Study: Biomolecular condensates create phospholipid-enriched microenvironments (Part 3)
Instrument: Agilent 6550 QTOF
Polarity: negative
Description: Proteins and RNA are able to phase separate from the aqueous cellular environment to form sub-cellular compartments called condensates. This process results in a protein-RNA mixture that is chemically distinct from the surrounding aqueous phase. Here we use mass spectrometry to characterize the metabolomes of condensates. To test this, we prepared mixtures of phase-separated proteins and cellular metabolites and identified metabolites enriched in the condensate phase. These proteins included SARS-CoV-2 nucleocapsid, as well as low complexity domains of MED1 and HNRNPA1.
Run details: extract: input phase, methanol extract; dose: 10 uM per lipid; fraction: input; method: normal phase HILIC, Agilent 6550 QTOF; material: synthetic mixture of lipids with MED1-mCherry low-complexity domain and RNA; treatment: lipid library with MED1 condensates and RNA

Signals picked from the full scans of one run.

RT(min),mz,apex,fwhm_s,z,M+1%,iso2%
0.59,190.015,3.0e6,5,1,10,-
0.59,344.998,1.7e6,4,1,18,16
0.59,116.929,8.7e5,10,-,-,-
0.59,342.000,7.4e5,4,1,15,-
0.59,267.015,7.1e5,5,-,-,-
0.59,253.000,6.0e5,5,-,-,-
0.59,162.020,5.3e5,4,1,12,-
0.59,340.001,4.6e5,5,1,26,-
0.59,264.015,3.1e5,5,-,-,-
0.59,249.999,2.8e5,4,-,-,-
0.59,304.010,2.5e5,5,-,-,-
0.59,225.004,2.1e5,5,-,-,-
0.59,241.000,1.4e5,4,-,-,-
0.59,223.024,1.2e5,6,-,-,-
0.59,117.929,9.9e4,10,-,-,-
0.59,359.991,9.0e4,3,-,-,-
0.59,349.001,8.7e4,4,-,-,-
0.59,209.011,8.0e4,6,-,-,-
0.61,234.005,9.2e6,5,1,10,2
0.61,326.031,7.6e6,6,1,17,3
0.61,252.015,1.3e6,5,-,-,-
0.61,59.014,8.4e5,17,-,-,-
0.61,282.041,8.0e5,7,1,19,-
0.61,417.072,7.0e5,8,1,35,-
0.61,285.989,5.1e5,9,1,17,-
0.61,358.056,4.9e5,8,1,22,-
0.61,418.032,4.8e5,5,1,19,-
0.61,316.044,4.7e5,8,-,-,-
0.61,139.004,4.3e5,15,-,-,-
0.61,305.099,4.0e5,15,1,13,-
0.61,360.036,3.8e5,5,-,-,-
0.61,255.233,3.2e5,16,1,19,-
0.61,358.020,3.1e5,6,1,23,-
0.61,266.030,3.0e5,7,-,-,-
0.61,374.016,2.5e5,5,1,21,-
0.61,146.025,2.4e5,5,-,-,-
0.61,376.030,2.2e5,5,-,-,-
0.61,268.013,1.9e5,5,-,-,-
0.61,332.005,1.4e5,5,-,-,-
0.61,208.025,1.4e5,6,-,-,-
0.61,607.133,1.4e5,10,-,-,-
0.61,578.079,1.3e5,10,1,25,-
0.61,300.051,1.3e5,8,-,-,-
0.61,164.035,1.2e5,5,-,-,-
0.61,248.020,1.2e5,12,-,-,-
0.61,356.040,1.1e5,12,-,-,-
0.61,650.099,1.1e5,5,-,-,-
0.61,388.031,1.1e5,7,-,-,-
0.61,636.087,1.1e5,8,1,53,-
0.61,165.020,1.0e5,10,-,-,-
0.61,254.045,9.6e4,7,-,-,-
0.61,206.011,9.5e4,14,-,-,-
0.61,639.092,9.3e4,16,-,-,-
0.61,190.999,9.1e4,10,-,-,-
0.61,224.021,9.0e4,6,-,-,-
0.61,390.046,8.7e4,4,-,-,-
0.61,269.248,8.1e4,15,-,-,-
0.61,220.025,8.0e4,5,-,-,-
0.61,386.087,8.0e4,10,-,-,-
0.61,364.030,7.0e4,7,-,-,-
0.61,172.999,7.0e4,14,-,-,-
0.61,239.020,7.0e4,4,-,-,-
0.61,658.066,6.8e4,13,-,-,-
0.61,158.939,6.6e4,14,-,-,-
0.61,256.061,6.5e4,5,-,-,-
0.61,219.488,6.4e4,5,-,-,-
0.61,314.030,6.0e4,9,-,-,-
0.61,390.011,6.0e4,4,-,-,-
0.61,140.983,5.9e4,6,-,-,-
0.61,241.217,5.8e4,15,-,-,-
0.61,222.041,5.6e4,4,-,-,-
0.61,324.032,5.6e4,5,-,-,-
0.61,373.028,5.5e4,6,-,-,-
0.61,140.003,5.5e4,14,-,-,-
0.61,332.039,5.4e4,7,-,-,-
0.61,348.033,5.2e4,4,-,-,-
0.61,378.014,5.2e4,5,-,-,-
0.61,329.034,4.8e4,14,-,-,-
0.61,294.060,4.7e4,4,-,-,-
0.61,375.045,4.6e4,6,-,-,-
0.61,356.007,4.5e4,6,-,-,-
0.61,284.001,4.4e4,7,-,-,-
0.61,325.039,4.3e4,14,-,-,-
0.61,168.989,4.3e4,15,-,-,-
0.61,330.025,4.2e4,9,-,-,-
0.61,454.001,4.1e4,5,-,-,-
0.62,313.065,2.3e5,16,1,20,-
0.62,155.002,1.1e5,17,-,-,-
0.62,298.035,9.8e4,15,-,-,-
0.62,449.098,5.4e4,12,-,-,-
0.62,435.082,4.5e4,12,-,-,-
0.62,130.945,4.1e4,14,-,-,-
0.64,292.891,1.0e5,16,-,-,-
0.64,335.046,9.1e4,16,-,-,-
0.64,292.945,8.0e4,15,-,-,-
0.64,310.901,6.6e4,15,-,-,-
0.64,115.921,6.6e4,15,-,-,-
0.66,232.925,5.3e5,16,-,-,-
0.66,172.958,1.7e5,16,-,-,-
0.66,162.983,8.4e4,16,-,-,-
0.66,233.924,8.0e4,16,-,-,-
0.66,234.922,7.2e4,15,-,-,-
0.66,351.220,6.7e4,16,-,-,-
0.66,88.004,5.2e4,15,-,-,-
0.66,389.016,4.6e4,15,-,-,-
0.67,248.974,2.0e6,17,1,2,-
0.67,391.009,5.8e5,16,1,26,9
0.67,194.906,1.5e5,14,-,-,-
0.67,309.170,8.8e4,16,-,-,-
0.67,290.099,4.9e4,15,-,-,-
0.69,283.264,3.0e5,16,1,20,-
0.69,227.201,7.8e4,16,-,-,-
0.70,233.155,1.1e5,16,-,-,-
0.70,61.988,8.0e4,15,-,-,-
0.70,158.106,6.0e4,14,-,-,-
0.70,118.993,5.0e4,15,-,-,-
0.72,145.039,2.7e6,15,-,-,-
0.72,94.995,9.6e4,16,-,-,-
0.72,170.082,7.9e4,14,-,-,-
0.72,194.989,4.8e4,15,-,-,-
0.72,188.983,4.5e4,16,-,-,-
0.74,123.044,3.8e5,15,-,-,-
0.74,379.251,7.4e4,15,-,-,-
0.74,239.129,6.9e4,15,-,-,-
0.76,605.155,3.3e5,16,1,24,-
0.76,369.060,1.4e5,14,-,-,-
0.76,273.072,1.1e5,15,-,-,-
0.76,130.993,4.3e4,15,-,-,-
0.76,72.993,4.2e4,15,-,-,-
0.77,291.087,2.4e7,17,1,23,4
0.77,247.093,1.3e5,15,-,-,-
0.77,289.297,6.0e4,8,-,-,-
0.77,473.033,4.8e4,14,-,-,-
0.77,241.108,4.3e4,13,-,-,-
0.79,145.540,2.7e5,15,-,-,-
0.79,351.049,1.7e5,14,-,-,-
0.79,187.073,6.4e4,15,-,-,-
0.79,123.545,5.0e4,14,-,-,-
0.79,138.020,5.0e4,15,-,-,-
0.79,138.986,4.7e4,14,-,-,-
0.79,143.082,4.2e4,14,-,-,-
0.87,98.950,1.3e7,12,-,-,-
0.87,100.947,3.9e6,12,-,-,-
0.89,299.947,4.6e6,15,-,-,-
0.89,300.941,4.3e6,15,1,4,1
0.89,280.953,1.1e6,14,1,5,5
0.89,391.040,6.4e5,17,1,12,35
0.89,591.033,1.3e5,9,-,-,-
0.89,658.925,5.2e4,4,-,-,-
0.89,443.953,5.1e4,14,-,-,-
0.89,314.938,5.1e4,12,-,-,-
0.89,342.944,4.5e4,8,-,-,-
0.89,420.881,4.3e4,10,-,-,-
0.90,598.893,2.3e5,9,-,-,-
0.90,294.952,1.4e5,12,-,-,-
0.90,398.899,9.3e4,10,-,-,-
0.92,415.926,4.3e5,10,-,-,-
0.92,435.958,3.6e5,21,-,-,-
0.92,265.148,1.6e5,21,-,-,-
0.92,417.923,1.6e5,10,-,-,-
0.92,198.905,7.9e4,13,-,-,-
0.92,215.932,6.6e4,12,-,-,-
0.92,643.948,5.5e4,10,-,-,-
0.92,200.903,5.1e4,10,-,-,-
0.92,260.946,4.8e4,17,-,-,-
0.92,217.929,4.2e4,8,-,-,-
0.94,615.920,2.0e6,9,1,10,9
0.99,298.948,2.5e7,22,-,-,-
1.00,557.238,6.7e4,20,-,-,-
1.00,220.887,5.7e4,19,-,-,-
1.00,535.913,5.4e4,15,-,-,-
1.05,617.275,4.4e5,21,1,33,10
1.07,325.185,1.5e6,20,1,20,5
1.07,339.200,7.9e5,21,1,20,5
1.07,297.153,6.3e5,16,1,19,-
1.07,631.290,2.4e5,22,1,35,12
1.07,589.243,1.7e5,19,-,-,-
1.07,637.359,7.8e4,15,1,39,-
1.07,651.375,7.0e4,15,1,39,-
1.07,417.210,5.4e4,22,-,-,-
1.09,311.169,1.8e6,20,1,19,5
1.09,603.259,5.0e5,20,1,32,11
1.09,168.990,1.2e5,18,-,-,-
1.09,623.343,5.6e4,14,-,-,-
1.09,212.980,4.4e4,16,-,-,-
1.12,590.246,5.2e4,18,-,-,-
1.15,216.967,4.9e4,16,-,-,-
1.19,326.031,3.2e5,13,1,19,-
1.19,146.966,6.7e4,10,-,-,-
1.19,499.102,5.5e4,12,-,-,-
1.19,124.986,4.5e4,11,-,-,-
1.20,248.974,1.4e6,40,1,2,-
1.20,161.914,2.0e5,7,1,11,-
1.20,207.012,1.7e5,10,1,11,-
1.20,309.101,9.2e4,4,-,-,-
1.22,110.976,4.5e5,9,-,-,-
1.22,473.282,8.6e4,15,1,27,-
1.22,162.983,8.5e4,14,-,-,-
1.22,178.844,6.0e4,5,-,-,-
1.22,180.842,5.8e4,5,-,-,-
